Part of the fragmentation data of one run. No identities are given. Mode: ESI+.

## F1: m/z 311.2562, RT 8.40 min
    m/z (Th)         Int.
-------------------------
    111.0418           14
    209.1162           15
    237.1104           30
    256.1312            9
    291.2661            9
    293.1772            9
    309.2017           60
    309.2373           22
    309.2755           24
    311.2550          100

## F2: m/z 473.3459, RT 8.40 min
    m/z (Th)         Int.
-------------------------
    133.0657            9
    223.2059           13
    225.0745            6
    245.1853            8
    246.1955            9
    249.1858            6
    251.2019            9
    253.1528            6
    253.2135           14
    473.3434          100

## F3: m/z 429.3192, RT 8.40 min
    m/z (Th)         Int.
-------------------------
    207.1464            5
    209.1916           10
    223.2045           45
    224.2127            6
    225.2136            5
    271.1574            4
    287.1926            3
    406.2404            3
    427.3162            4
    429.3180          100

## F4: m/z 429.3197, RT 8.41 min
    m/z (Th)         Int.
-------------------------
    121.1003            3
    209.1885           20
    210.1905            4
    223.1438            3
    223.2049           22
    224.2080            4
    231.1298            3
    238.1563            4
    409.2357            3
    429.3186          100

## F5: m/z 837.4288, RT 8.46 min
    m/z (Th)         Int.
-------------------------
    141.0551           19
    159.0642           37
    229.1057           36
    503.2618           18
    573.3019           29
    591.3159          100
    592.3179           35
    609.3273           58
    610.3254           23
    837.4271           28

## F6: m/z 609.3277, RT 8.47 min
    m/z (Th)         Int.
-------------------------
    184.0734           20
    297.2398          100
    298.2406           18
    312.2646            8
    333.1687           27
    337.1058           28
    388.2552           10
    425.2343           12
    425.3231            9
    443.7797            8

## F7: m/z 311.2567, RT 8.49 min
    m/z (Th)         Int.
-------------------------
    125.0565            6
    209.1169           23
    237.1120           13
    238.1146            6
    255.1227           15
    263.2341            5
    291.2719            5
    309.2053            7
    309.2722            8
    311.2563          100

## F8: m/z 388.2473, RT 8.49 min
    m/z (Th)         Int.
-------------------------
     97.1081            7
    149.0229           12
    184.0763           14
    276.1233           14
    276.1958            8
    327.2598            8
    378.7972            8
    385.2877           19
    386.2953           15
    388.2466          100

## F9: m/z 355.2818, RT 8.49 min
    m/z (Th)         Int.
-------------------------
    136.1078            9
    164.1084            7
    182.1172            9
    200.1253           16
    240.1956            5
    312.2526            6
    313.2957            7
    331.3022           15
    332.3048            9
    355.2822          100

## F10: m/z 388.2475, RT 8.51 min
    m/z (Th)         Int.
-------------------------
    148.1077            8
    149.0521            6
    149.0969            8
    184.0736           12
    191.1082            7
    216.0974            7
    222.1412            7
    251.1208            9
    352.1606            6
    388.2480          100

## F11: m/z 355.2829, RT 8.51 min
    m/z (Th)         Int.
-------------------------
    130.9901           10
    137.0952           12
    147.0870           11
    182.1215           12
    183.1084           12
    219.1722           12
    313.2942           20
    331.3051           14
    353.2997           12
    355.2828          100

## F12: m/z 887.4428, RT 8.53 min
    m/z (Th)         Int.
-------------------------
    125.0590            4
    301.1638           12
    302.1679            4
    569.2610            4
    587.2895            7
    723.4003            4
    783.4267            5
    827.4162            6
    828.4155            4
    887.4389          100

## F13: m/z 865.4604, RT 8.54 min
    m/z (Th)         Int.
-------------------------
    125.0574           41
    301.1640          100
    303.1658           15
    619.3477           15
    657.3249           25
    658.3209           15
    745.3764           15
    861.4132           57
    862.4192           29
    863.4214           16

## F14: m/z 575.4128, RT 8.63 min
    m/z (Th)         Int.
-------------------------
    142.9389            7
    233.1496            7
    289.2712           15
    297.2416           14
    311.2541           30
    312.2608            8
    319.2697            7
    341.1935            7
    573.3839            9
    575.4094          100

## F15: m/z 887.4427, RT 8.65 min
    m/z (Th)         Int.
-------------------------
    184.0745            9
    301.1637            4
    553.2773            3
    555.2878            4
    667.3472            3
    687.3354            4
    755.3945           10
    756.4070            6
    884.4918            4
    887.4380          100

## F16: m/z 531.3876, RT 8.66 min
    m/z (Th)         Int.
-------------------------
    166.1272            9
    176.1432           10
    184.0706           16
    233.1760           10
    262.1467           10
    297.2357           11
    301.1403           11
    311.2562           94
    312.2606           12
    531.3835          100

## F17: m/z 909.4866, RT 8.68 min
    m/z (Th)         Int.
-------------------------
    125.0591           36
    213.1140           16
    301.1639          100
    302.1650           17
    609.3322           14
    683.3406           11
    701.3491           24
    789.4041           17
    790.4047           16
    909.4810           18

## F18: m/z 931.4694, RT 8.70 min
    m/z (Th)         Int.
-------------------------
    213.1102            3
    301.1659            7
    302.1657            3
    631.3068            6
    739.4050            4
    799.4212            4
    827.4465            8
    828.4598            4
    929.4623            3
    931.4646          100

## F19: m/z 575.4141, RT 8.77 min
    m/z (Th)         Int.
-------------------------
    184.0724           11
    287.1397           12
    289.2743           12
    291.2353            7
    303.2333            8
    311.2557           41
    312.2574           18
    337.0999           10
    363.1653           10
    575.4127          100

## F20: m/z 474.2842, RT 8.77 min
    m/z (Th)         Int.
-------------------------
    113.9646            7
    119.0498            7
    130.0461            8
    184.0752            7
    203.1229           11
    237.2214           12
    238.1480            7
    362.1610            8
    375.3060            7
    474.2805          100

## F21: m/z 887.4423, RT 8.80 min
    m/z (Th)         Int.
-------------------------
    184.0726           31
    185.0774           10
    301.1673            8
    429.2654            9
    555.2842            9
    556.2980           11
    687.3402           17
    883.6095            9
    884.5853            9
    887.4401          100

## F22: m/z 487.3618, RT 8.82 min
    m/z (Th)         Int.
-------------------------
    144.1022            6
    172.9637            7
    210.1424            8
    263.1585            6
    267.2393            7
    275.1931            8
    315.1772            7
    459.3263            6
    485.1149            9
    487.3593          100

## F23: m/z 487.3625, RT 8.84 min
    m/z (Th)         Int.
-------------------------
    100.1336            7
    209.1855            8
    223.0993            9
    249.2209           10
    277.2105           11
    347.7735            8
    355.7145            8
    485.1147           21
    485.3140            8
    487.3600          100

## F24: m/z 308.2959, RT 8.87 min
    m/z (Th)         Int.
-------------------------
    177.0893           10
    237.1098           14
    255.1236           12
    276.2700           11
    277.2861           10
    280.2598            9
    291.2690           18
    293.1738           14
    306.2787           10
    308.2952          100

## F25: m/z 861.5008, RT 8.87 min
    m/z (Th)         Int.
-------------------------
    149.1296           11
    159.0660           19
    184.0742           38
    381.2298           17
    407.2239           16
    531.2906           15
    601.3342           19
    619.3483           59
    637.3569           41
    861.4954          100

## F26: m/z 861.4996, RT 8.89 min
    m/z (Th)         Int.
-------------------------
    147.0795           14
    184.0740           51
    513.2795           17
    531.2956           15
    619.3478           34
    620.3509           12
    637.3587           24
    773.4291           13
    859.3770           12
    861.4997          100

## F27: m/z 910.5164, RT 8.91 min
    m/z (Th)         Int.
-------------------------
    125.0595           68
    125.1096           12
    184.0750           51
    301.1631          100
    302.1692           24
    593.3306           17
    594.3348           13
    783.4333           12
    872.0126           12
    910.5132           26

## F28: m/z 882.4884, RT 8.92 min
    m/z (Th)         Int.
-------------------------
    159.0641           47
    184.0719          100
    185.0755           36
    555.2924           60
    687.3307           52
    719.5059           44
    739.3525           39
    755.3970           47
    799.3694           42
    882.4846           44

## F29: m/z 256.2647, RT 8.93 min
    m/z (Th)         Int.
-------------------------
    137.1284            6
    139.1174            6
    159.1312            7
    173.1006            7
    201.1246            8
    213.1252            7
    228.1787            6
    253.2520            7
    254.2196           10
    256.2633          100

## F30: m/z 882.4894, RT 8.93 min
    m/z (Th)         Int.
-------------------------
    184.0724          100
    339.2927           45
    381.2528           35
    619.3341           32
    637.3530           79
    638.3658           36
    651.3251           37
    687.3232           34
    755.3967           80
    799.3955           35

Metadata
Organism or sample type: Tunicata
MS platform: Bruker Maxis qTOF
Preparation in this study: Tunicate extracts analysed on a Bruker Maxis qTOF mass spectrometer.
Sample: material: tunicate extract; setting: South Africa marine collection; method: Bruker Maxis qTOF
Dataset: South African Tunicate Collection
Tags: Tunicates
